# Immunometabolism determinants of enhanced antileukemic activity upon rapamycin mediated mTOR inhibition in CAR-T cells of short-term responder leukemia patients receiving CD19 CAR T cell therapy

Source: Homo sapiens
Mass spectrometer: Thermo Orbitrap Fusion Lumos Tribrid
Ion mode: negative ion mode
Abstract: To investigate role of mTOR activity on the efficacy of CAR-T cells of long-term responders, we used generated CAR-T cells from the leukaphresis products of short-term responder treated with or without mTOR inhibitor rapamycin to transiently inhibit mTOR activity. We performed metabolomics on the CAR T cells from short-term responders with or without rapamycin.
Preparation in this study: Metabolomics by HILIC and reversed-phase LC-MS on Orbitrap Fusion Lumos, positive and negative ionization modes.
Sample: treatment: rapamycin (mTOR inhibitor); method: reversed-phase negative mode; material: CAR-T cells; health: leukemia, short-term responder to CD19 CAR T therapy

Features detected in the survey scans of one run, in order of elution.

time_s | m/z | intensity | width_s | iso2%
3 | 698.6544 | 5.7e5 | 4 | -
3 | 626.7251 | 5.3e5 | 2 | -
3 | 772.5794 | 4.9e5 | 3 | 26
3 | 627.7237 | 4.6e5 | 2 | -
3 | 846.5804 | 4.4e5 | 2 | 45
3 | 768.6372 | 4.2e5 | 5 | 30
3 | 776.6506 | 3.6e5 | 2 | -
3 | 632.7173 | 3.2e5 | 2 | 28
3 | 770.5838 | 1.8e5 | 3 | -
3 | 778.6480 | 1.6e5 | 2 | -
3 | 396.7888 | 1.5e5 | 2 | -
3 | 626.6476 | 1.4e5 | 3 | -
3 | 625.6429 | 1.4e5 | 2 | -
3 | 150.9157 | 1.3e5 | 3 | -
3 | 844.5838 | 1.2e5 | 2 | -
3 | 766.6411 | 1.1e5 | 5 | -
3 | 845.5833 | 1.1e5 | 2 | -
3 | 992.5109 | 1.0e5 | 2 | -
3 | 424.7842 | 1.0e5 | 2 | -
3 | 312.8598 | 1.0e5 | 6 | -
3 | 364.7985 | 9.6e4 | 2 | -
3 | 618.6907 | 9.5e4 | 6 | -
3 | 423.7978 | 9.0e4 | 7 | -
3 | 832.5467 | 8.5e4 | 5 | -
3 | 850.5777 | 8.3e4 | 3 | -
3 | 697.6567 | 8.2e4 | 4 | -
3 | 250.8585 | 8.2e4 | 4 | -
3 | 668.6562 | 7.7e4 | 5 | -
3 | 1064.4410 | 7.4e4 | 3 | -
4 | 486.7858 | 7.1e5 | 7 | 23
4 | 586.6912 | 5.2e5 | 4 | 23
4 | 558.7159 | 4.4e5 | 6 | 24
4 | 292.8691 | 4.4e5 | 5 | -
4 | 145.9418 | 4.4e5 | 16 | -
4 | 342.8244 | 3.4e5 | 7 | -
4 | 280.8688 | 3.3e5 | 5 | -
4 | 103.9202 | 3.1e5 | 9 | -
4 | 147.9390 | 3.0e5 | 11 | -
4 | 188.9131 | 3.0e5 | 11 | -
4 | 187.9420 | 2.7e5 | 22 | -
4 | 671.6487 | 2.7e5 | 10 | -
4 | 474.7812 | 2.7e5 | 7 | -
4 | 732.6219 | 2.6e5 | 4 | 47
4 | 192.9326 | 2.6e5 | 7 | -
4 | 670.6582 | 2.5e5 | 4 | -
4 | 194.9053 | 2.5e5 | 4 | -
4 | 704.6472 | 2.3e5 | 5 | -
4 | 620.7118 | 2.1e5 | 5 | -
4 | 338.8402 | 2.0e5 | 6 | -
4 | 105.9359 | 2.0e5 | 12 | -
4 | 264.8739 | 1.9e5 | 4 | -
4 | 307.8670 | 1.9e5 | 4 | -
4 | 918.5102 | 1.8e5 | 4 | 38
4 | 100.9535 | 1.8e5 | 10 | -
4 | 479.7970 | 1.8e5 | 4 | -
4 | 550.7281 | 1.8e5 | 4 | -
4 | 442.7498 | 1.7e5 | 5 | -
4 | 406.8107 | 1.7e5 | 5 | -
4 | 237.8977 | 1.6e5 | 5 | -
4 | 817.5777 | 1.6e5 | 8 | 44
4 | 621.7109 | 1.6e5 | 5 | -
4 | 439.8080 | 1.6e5 | 6 | 35
4 | 187.9290 | 1.5e5 | 12 | -
4 | 232.9027 | 1.4e5 | 14 | -
4 | 218.8684 | 1.4e5 | 4 | -
4 | 551.7265 | 1.4e5 | 5 | -
4 | 333.8672 | 1.3e5 | 6 | -
4 | 353.8490 | 1.3e5 | 7 | -
4 | 332.8686 | 1.3e5 | 5 | -
4 | 478.7987 | 1.3e5 | 5 | -
4 | 456.7926 | 1.2e5 | 4 | -
4 | 412.7851 | 1.2e5 | 5 | -
4 | 319.8776 | 1.2e5 | 7 | -
4 | 212.9159 | 1.2e5 | 4 | -
4 | 398.7601 | 1.2e5 | 7 | -
4 | 669.6530 | 1.1e5 | 8 | -
4 | 485.7691 | 1.1e5 | 6 | -
4 | 296.8194 | 1.1e5 | 7 | -
4 | 978.4766 | 1.1e5 | 3 | -
4 | 560.6845 | 1.0e5 | 5 | -
4 | 260.8629 | 1.0e5 | 5 | -
4 | 337.8226 | 9.5e4 | 4 | -
4 | 584.6954 | 9.3e4 | 5 | -
4 | 294.8695 | 9.3e4 | 11 | -
4 | 639.6574 | 9.3e4 | 4 | -
4 | 502.7607 | 9.0e4 | 6 | -
4 | 101.9519 | 8.3e4 | 10 | -
4 | 916.5135 | 8.3e4 | 4 | -
4 | 539.7327 | 8.3e4 | 5 | -
4 | 585.6941 | 8.1e4 | 5 | -
4 | 612.7482 | 7.6e4 | 5 | -
4 | 290.8737 | 7.6e4 | 3 | -
4 | 238.9156 | 7.5e4 | 4 | -
4 | 241.9110 | 7.5e4 | 3 | -
4 | 348.8951 | 7.1e4 | 7 | -
4 | 780.5867 | 6.8e4 | 5 | -
4 | 820.5827 | 6.8e4 | 6 | -
4 | 403.8499 | 6.7e4 | 14 | -
4 | 590.6872 | 6.7e4 | 7 | -
4 | 202.9648 | 6.6e4 | 13 | -
